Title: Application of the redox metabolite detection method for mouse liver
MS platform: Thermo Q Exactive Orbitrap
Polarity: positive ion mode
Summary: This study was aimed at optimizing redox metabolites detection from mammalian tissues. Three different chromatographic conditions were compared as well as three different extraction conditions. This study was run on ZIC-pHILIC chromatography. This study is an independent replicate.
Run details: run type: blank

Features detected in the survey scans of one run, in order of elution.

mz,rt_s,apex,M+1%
226.159,705,2.5e4,-
247.227,705,2.5e4,-
230.140,705,2.5e4,-
212.164,705,2.0e4,-
457.158,705,1.8e4,-
314.147,705,1.5e4,-
252.159,707,2.6e4,-
198.113,707,2.4e4,-
280.162,707,2.4e4,-
336.310,707,2.4e4,-
225.196,707,2.4e4,-
144.066,707,2.3e4,-
109.101,707,2.3e4,-
250.051,707,2.3e4,-
166.098,707,1.9e4,-
115.075,707,1.7e4,-
183.138,707,1.6e4,-
472.339,707,1.3e4,-
415.042,709,2.7e4,-
188.129,709,2.6e4,-
223.945,709,2.6e4,-
185.154,709,2.5e4,-
153.127,709,2.0e4,-
181.122,709,2.0e4,-
197.154,709,1.8e4,-
270.884,712,2.5e4,-
142.086,712,2.0e4,-
223.064,712,1.8e4,-
195.138,712,1.6e4,-
224.084,712,1.6e4,-
90.091,714,2.6e4,-
130.050,714,2.6e4,-
171.959,714,2.2e4,-
127.112,714,2.0e4,-
172.141,714,1.8e4,-
274.994,714,1.7e4,-
180.894,716,2.6e4,-
224.979,716,2.6e4,-
512.415,716,2.2e4,-
156.991,716,2.1e4,-
251.070,716,1.9e4,-
120.044,716,1.9e4,-
535.265,716,1.9e4,-
168.138,718,2.2e4,-
413.266,718,1.9e4,-
364.136,718,1.7e4,-
174.112,718,1.7e4,-
177.112,718,1.7e4,-
686.201,718,1.4e4,-
138.055,720,2.3e4,-
117.102,720,2.0e4,-
197.017,720,1.9e4,-
158.118,720,1.8e4,-
154.948,720,1.8e4,-
380.874,720,1.5e4,-
157.122,722,2.3e4,-
132.102,722,2.3e4,-
275.164,722,2.2e4,-
297.058,722,2.1e4,-
211.169,722,2.1e4,-
219.983,722,1.5e4,-
221.074,722,1.4e4,-
570.456,725,2.5e4,-
128.071,725,2.4e4,-
183.102,725,2.2e4,-
448.349,725,2.0e4,-
422.867,725,2.0e4,-
160.181,725,1.9e4,-
118.065,725,1.9e4,-
157.170,725,1.6e4,-
254.175,725,1.6e4,-
227.200,725,1.5e4,-
400.254,725,1.5e4,-
137.096,727,1.9e4,-
437.345,729,2.7e4,-
244.190,729,2.3e4,-
274.994,729,2.1e4,-
186.185,731,2.7e4,-
225.196,731,2.3e4,-
185.154,731,2.1e4,-
686.199,731,1.8e4,-
304.899,733,2.4e4,-
158.118,733,2.2e4,-
449.366,733,1.8e4,-
116.002,733,1.7e4,-
159.138,736,1.8e4,-
405.299,736,1.7e4,-
91.054,736,1.7e4,-
358.980,736,1.5e4,-
278.269,738,2.5e4,-
226.097,738,2.4e4,-
422.338,738,2.2e4,-
218.949,738,2.1e4,-
235.154,738,1.9e4,-
247.227,738,1.9e4,-
374.063,738,1.9e4,-
312.167,740,2.6e4,-
244.190,740,2.2e4,-
413.266,740,1.9e4,-
280.983,740,1.9e4,-
74.060,740,1.7e4,-
180.159,742,2.7e4,-
132.102,742,2.6e4,-
380.337,742,2.4e4,-
292.908,742,2.3e4,-
170.926,742,1.8e4,-
116.071,742,1.5e4,-
280.162,744,2.2e4,-
203.223,744,2.2e4,-
400.254,744,1.9e4,-
136.076,744,1.3e4,-
184.920,747,2.1e4,-
87.044,747,1.9e4,-
194.175,747,1.8e4,-
233.968,747,1.6e4,-
224.084,747,1.5e4,-
424.363,749,2.6e4,-
287.221,749,2.5e4,-
332.999,749,2.4e4,-
118.068,749,2.2e4,-
198.113,749,2.1e4,-
358.979,749,2.1e4,-
102.055,749,1.6e4,-
252.159,751,2.5e4,-
372.066,751,2.4e4,-
588.446,751,1.9e4,-
197.154,753,2.6e4,-
188.129,753,2.4e4,-
327.253,753,2.3e4,-
237.169,753,2.2e4,-
150.091,753,2.2e4,-
488.300,753,2.0e4,-
131.086,753,1.9e4,-
157.086,753,1.4e4,-
140.107,753,1.4e4,-
220.133,755,2.3e4,-
218.949,755,2.0e4,-
156.102,755,1.9e4,-
203.223,755,1.8e4,-
318.900,755,1.8e4,-
400.305,755,1.6e4,-
247.226,755,1.6e4,-
300.904,755,1.5e4,-
74.060,757,2.4e4,-
170.925,757,2.2e4,-
362.210,757,2.1e4,-
374.062,757,1.9e4,-
182.024,757,1.6e4,-
170.118,760,2.3e4,-
172.141,760,1.9e4,-
414.849,762,2.4e4,-
173.117,762,2.1e4,-
314.146,762,2.0e4,-
183.138,762,1.9e4,-
128.071,762,1.9e4,-
342.861,762,1.7e4,-
164.128,762,1.7e4,-
251.047,764,2.5e4,-
685.201,764,2.3e4,-
302.868,764,2.1e4,-
218.936,764,1.8e4,-
215.164,764,1.5e4,-
172.097,766,2.5e4,-
445.119,766,2.5e4,-
169.086,766,2.1e4,-
550.217,766,2.0e4,-
223.096,766,1.8e4,-
178.123,768,2.7e4,-
186.149,768,2.5e4,-
116.002,768,1.9e4,-
188.942,768,1.9e4,-
304.899,768,1.8e4,-
223.064,771,2.4e4,-
448.349,771,2.2e4,-
221.138,771,1.9e4,-
137.096,771,1.7e4,-
142.086,773,1.9e4,-
415.042,775,2.6e4,-
250.051,775,2.6e4,-
226.159,775,2.5e4,-
166.065,775,2.5e4,-
220.177,775,2.5e4,-
280.983,775,2.2e4,-
535.265,775,2.2e4,-
278.903,775,2.2e4,-
759.221,775,2.0e4,-
251.070,775,2.0e4,-
164.107,775,1.5e4,-
189.149,777,2.5e4,-
448.290,777,2.4e4,-
122.060,777,2.3e4,-
247.227,777,2.1e4,-
437.345,777,2.0e4,-
408.272,777,2.0e4,-
230.175,777,1.8e4,-
152.107,777,1.6e4,-
294.206,777,1.4e4,-
154.086,779,2.5e4,-
118.068,779,2.4e4,-
157.134,779,2.3e4,-
164.136,779,2.2e4,-
230.140,779,1.9e4,-
116.107,779,1.9e4,-
195.088,779,1.8e4,-
171.959,782,2.7e4,-
380.337,782,2.3e4,-
219.983,782,2.2e4,-
197.154,782,1.8e4,-
100.039,782,1.7e4,-
539.162,782,1.6e4,-
250.892,784,2.5e4,-
225.196,784,2.2e4,-
156.991,786,1.9e4,-
122.096,786,1.7e4,-
708.488,788,2.7e4,-
211.169,788,2.7e4,-
222.112,788,2.5e4,-
72.081,788,2.2e4,-
304.299,788,2.2e4,-
358.980,788,2.1e4,-
226.097,788,1.9e4,-
488.300,788,1.8e4,-
184.181,788,1.6e4,-
185.154,790,2.7e4,-
344.892,790,2.1e4,-
304.899,790,2.1e4,-
372.065,790,1.8e4,-
116.107,790,1.6e4,-
476.395,793,2.6e4,-
166.098,793,2.4e4,-
292.908,793,2.4e4,-
612.181,793,2.4e4,-
280.983,793,2.1e4,-
142.948,793,1.6e4,-
180.102,793,1.1e4,-
172.097,795,2.7e4,-
759.220,795,2.2e4,-
202.069,795,2.2e4,-
220.199,795,1.5e4,-
422.866,797,2.7e4,-
139.075,797,2.5e4,-
100.024,797,2.3e4,-
177.112,797,2.0e4,-
140.971,797,2.0e4,-
183.138,797,1.9e4,-
247.226,797,1.8e4,-
173.118,797,1.8e4,-
305.268,797,1.6e4,-
127.112,799,2.1e4,-
164.136,799,2.0e4,-
233.968,799,2.0e4,-
215.164,799,1.9e4,-
191.128,799,1.8e4,-
187.133,801,2.5e4,-
118.069,801,2.2e4,-
159.065,801,2.0e4,-
187.097,801,1.8e4,-
112.112,801,1.8e4,-
432.238,801,1.5e4,-
182.009,801,1.5e4,-
417.238,801,1.3e4,-
87.044,803,1.6e4,-
358.979,806,2.7e4,-
184.181,806,2.2e4,-
153.128,806,2.1e4,-
294.206,806,2.1e4,-
158.118,806,2.0e4,-
293.174,806,1.6e4,-
157.086,808,1.8e4,-
235.154,808,1.7e4,-
72.081,808,1.7e4,-
74.060,810,2.7e4,-
685.202,810,2.0e4,-
422.866,810,1.7e4,-
488.300,812,2.5e4,-
128.071,812,2.5e4,-
116.071,812,2.4e4,-
154.086,812,2.4e4,-
759.222,812,2.0e4,-
156.102,812,1.9e4,-
277.179,814,2.6e4,-
170.925,814,2.4e4,-
343.895,814,2.2e4,-
336.105,814,2.1e4,-
465.376,814,2.1e4,-
251.070,817,2.6e4,-
212.164,817,2.5e4,-
425.287,817,2.4e4,-
302.868,817,2.1e4,-
588.446,817,1.8e4,-
230.175,817,1.7e4,-
278.269,819,2.7e4,-
157.134,819,2.5e4,-
169.086,819,2.2e4,-
239.128,819,2.0e4,-
227.200,819,1.4e4,-
261.946,821,2.5e4,-
226.097,821,2.5e4,-
166.064,821,2.2e4,-
142.086,821,2.2e4,-
100.039,821,2.1e4,-
120.044,821,2.0e4,-
131.086,821,2.0e4,-
164.107,821,1.3e4,-
437.345,823,2.1e4,-
184.920,823,1.9e4,-
153.127,823,1.9e4,-
212.986,825,2.4e4,-
181.122,825,1.8e4,-
449.367,825,1.5e4,-
160.181,825,1.4e4,-
251.047,828,2.5e4,-
312.167,828,2.4e4,-
252.123,828,2.4e4,-
372.065,828,2.1e4,-
200.201,828,2.0e4,-
400.254,828,2.0e4,-
118.065,828,1.6e4,-
234.149,828,1.6e4,-
195.138,830,1.7e4,-
194.175,830,1.6e4,-
222.112,832,2.1e4,-
74.060,834,2.3e4,-
499.205,834,2.2e4,-
164.128,834,1.9e4,-
448.349,834,1.9e4,-
140.107,834,1.9e4,-
309.227,834,1.8e4,-
235.154,834,1.7e4,-
156.102,836,2.2e4,-
230.175,836,1.9e4,-
378.900,839,2.2e4,-
193.122,839,1.7e4,-
125.107,841,1.6e4,-
342.861,841,1.6e4,-
332.162,842,2.3e4,-
368.425,842,2.3e4,-
194.154,842,1.9e4,-
304.300,842,1.7e4,-
167.154,842,1.6e4,-
143.049,842,1.4e4,-
234.149,844,2.5e4,-
374.856,844,2.4e4,-
227.200,844,1.7e4,-
119.040,844,1.7e4,-
160.181,844,1.6e4,-
142.948,844,1.6e4,-
166.065,845,2.3e4,-
194.175,845,2.1e4,-
221.117,845,1.5e4,-
136.112,845,1.5e4,-
417.238,845,1.5e4,-
143.082,847,1.8e4,-
289.273,847,1.7e4,-
215.164,848,2.4e4,-
305.268,848,2.1e4,-
224.084,848,2.0e4,-
499.204,848,2.0e4,-
106.086,848,1.9e4,-
422.337,848,1.8e4,-
150.091,848,1.7e4,-
145.122,848,1.6e4,-
200.128,848,1.6e4,-
378.874,848,1.5e4,-
212.100,848,1.5e4,-
760.218,848,1.3e4,-
304.899,850,1.9e4,-
121.101,850,1.8e4,-
175.112,850,1.6e4,-
418.893,850,1.5e4,-
187.945,850,1.4e4,-
292.908,851,2.4e4,-
178.903,851,2.4e4,-
380.337,851,2.3e4,-
468.389,851,2.3e4,-
200.201,851,2.0e4,-
182.009,851,1.8e4,-
118.065,851,1.7e4,-
162.100,851,1.7e4,-
91.054,851,1.3e4,-
708.487,853,2.4e4,-
166.098,853,2.2e4,-
293.195,853,2.1e4,-
300.904,853,1.9e4,-
314.146,853,1.8e4,-
211.096,854,1.3e4,-
556.441,856,2.4e4,-
137.096,856,2.0e4,-
124.076,856,1.8e4,-
234.134,856,1.8e4,-
336.310,856,1.6e4,-
187.096,856,1.4e4,-
159.157,857,2.3e4,-
158.118,857,2.1e4,-
218.936,857,2.1e4,-
157.029,857,2.1e4,-
352.921,857,2.1e4,-
102.055,857,2.0e4,-
164.107,857,1.9e4,-
196.105,857,1.4e4,-
